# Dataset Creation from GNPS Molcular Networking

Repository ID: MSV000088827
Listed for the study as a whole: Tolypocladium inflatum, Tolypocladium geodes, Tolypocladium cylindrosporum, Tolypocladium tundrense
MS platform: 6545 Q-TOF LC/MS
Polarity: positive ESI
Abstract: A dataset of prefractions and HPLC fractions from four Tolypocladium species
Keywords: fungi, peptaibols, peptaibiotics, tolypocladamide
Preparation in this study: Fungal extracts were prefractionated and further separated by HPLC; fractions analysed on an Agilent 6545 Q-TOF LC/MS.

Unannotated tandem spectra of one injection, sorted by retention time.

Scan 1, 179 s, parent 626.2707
512.299 19
525.255 13
584.761 100

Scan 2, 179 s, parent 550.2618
356.196 2
397.280 14
418.236 3
478.238 5
506.608 8
550.260 100

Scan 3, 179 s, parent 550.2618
111.055 30
167.114 100
167.162 3
204.889 11
290.151 21
403.185 41
444.227 14
453.214 75
478.247 26
479.139 10
479.246 25
488.222 22
506.236 82
506.917 17
507.238 26
514.243 19
550.260 78

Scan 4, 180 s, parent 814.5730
158.961 28
328.225 3
526.356 17
747.689 8
748.674 18
770.000 7
772.183 7
789.598 15
814.571 100

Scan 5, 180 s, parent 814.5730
58.065 54
187.143 24
204.173 6
215.138 23
229.076 3
248.111 19
328.219 14
374.271 20
441.302 19
506.285 23
509.353 9
526.355 15
526.379 18
786.349 19
814.574 100

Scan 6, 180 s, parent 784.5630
112.074 5
187.145 1
294.936 2
328.220 1
397.279 5
412.288 3
413.272 2
482.319 1
653.020 1
758.474 2
784.562 100

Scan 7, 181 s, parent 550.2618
197.080 9
212.105 12
226.888 7
386.997 3
434.264 8
455.257 1
482.904 3
550.259 100

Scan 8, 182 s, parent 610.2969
195.775 1
441.302 3
516.776 4
542.704 3
592.290 5
610.296 100

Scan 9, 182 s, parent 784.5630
344.270 5
368.233 2
397.278 1
405.283 3
438.003 3
441.307 5
526.355 3
650.440 5
741.367 5
749.647 2
758.489 2
784.563 100

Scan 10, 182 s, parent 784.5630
86.096 25
174.159 40
187.142 35
215.140 33
259.210 34
281.196 11
313.181 15
328.223 55
329.222 10
386.287 12
441.308 30
455.310 13
458.349 11
480.307 10
482.329 20
498.324 12
498.367 12
508.350 31
526.357 45
527.359 19
611.413 13
784.564 100

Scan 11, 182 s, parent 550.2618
419.171 3
430.293 1
478.238 5
518.701 1
550.262 100

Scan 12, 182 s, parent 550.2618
98.057 17
189.095 10
195.037 10
217.093 23
342.158 13
344.811 13
386.198 4
398.241 7
403.213 8
405.181 5
416.222 3
433.243 16
437.368 11
478.240 100
488.222 9
494.219 8
522.264 34
532.251 33
534.251 3
550.267 60

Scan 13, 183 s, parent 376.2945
58.960 10
70.065 9
153.137 60
262.232 3
276.847 16
287.211 24
330.261 48
333.256 100

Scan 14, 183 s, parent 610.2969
83.051 3
144.909 1
380.226 7
463.855 4
522.241 4
526.584 1
545.279 1
545.801 2
555.669 2
566.352 4
576.328 3
582.845 2
591.260 8
593.290 3
595.296 5
607.548 2
610.297 100

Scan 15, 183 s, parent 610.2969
64.976 5
193.081 8
199.140 25
209.083 6
252.101 28
270.112 15
322.172 16
438.285 9
474.899 8
524.785 2
574.269 11
592.280 8
593.286 5
610.295 100

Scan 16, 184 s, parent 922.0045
519.089 4
797.379 4
922.008 100

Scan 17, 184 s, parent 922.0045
72.082 18
540.135 6
556.181 6
565.956 7
602.240 11
671.946 4
910.342 7
922.003 100

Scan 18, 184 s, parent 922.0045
64.976 36
95.009 41
111.977 26
133.981 15
237.971 16
279.014 14
291.942 11
437.166 30
502.140 4
545.947 24
565.956 40
566.947 9
677.972 22
678.975 25
789.983 37
791.996 16
807.999 13
901.993 10
922.012 100

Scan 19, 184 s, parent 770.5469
598.401 23
598.443 2
598.912 3
637.308 29
743.485 12
770.543 100

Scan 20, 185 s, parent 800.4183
526.359 5
739.501 2
800.419 100

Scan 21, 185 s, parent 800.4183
187.107 7
200.141 5
312.233 11
428.212 6
454.303 3
526.307 2
585.277 3
646.289 3
668.328 9
686.190 13
686.345 8
687.223 5
687.330 9
689.353 3
698.086 5
698.360 7
715.382 5
719.795 4
800.419 100

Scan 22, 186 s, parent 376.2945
87.092 6
138.089 100
159.008 30
176.144 11
238.867 61
315.243 26
333.250 48
376.297 71

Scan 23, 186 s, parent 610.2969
210.114 15
328.219 8
461.680 7
550.235 9
567.766 3
570.842 17
573.154 16
592.270 4
593.286 9
610.301 100

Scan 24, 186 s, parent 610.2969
58.962 10
187.143 20
289.221 21
351.210 42
421.255 7
506.119 34
574.280 38
610.293 100

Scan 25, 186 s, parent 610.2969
58.065 100
81.033 51
168.073 5
182.089 26
219.110 41
240.205 5
252.101 4
279.246 9
610.292 3

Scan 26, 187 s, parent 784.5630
102.086 2
187.145 3
215.136 6
368.246 1
395.284 1
397.286 3
444.769 3
508.343 5
611.402 2
741.506 2
767.545 2
784.563 100

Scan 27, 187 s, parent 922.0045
318.875 9
614.222 6
786.131 5
809.436 9
922.003 100

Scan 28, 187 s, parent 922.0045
65.020 43
112.076 18
270.192 4
294.175 14
331.966 22
399.131 15
433.943 28
454.933 9
561.681 3
565.970 35
661.433 16
677.976 24
789.979 34
820.356 25
836.366 4
922.005 100

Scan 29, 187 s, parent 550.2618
355.226 3
362.779 9
444.227 4
461.771 9
463.153 14
482.957 6
484.811 3
494.659 3
506.244 5
550.263 100

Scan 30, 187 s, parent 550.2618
194.063 21
223.067 45
260.819 10
274.113 51
274.165 1
277.117 4
337.151 9
375.202 7
479.237 13
506.236 9
522.265 17
524.267 33
550.261 100
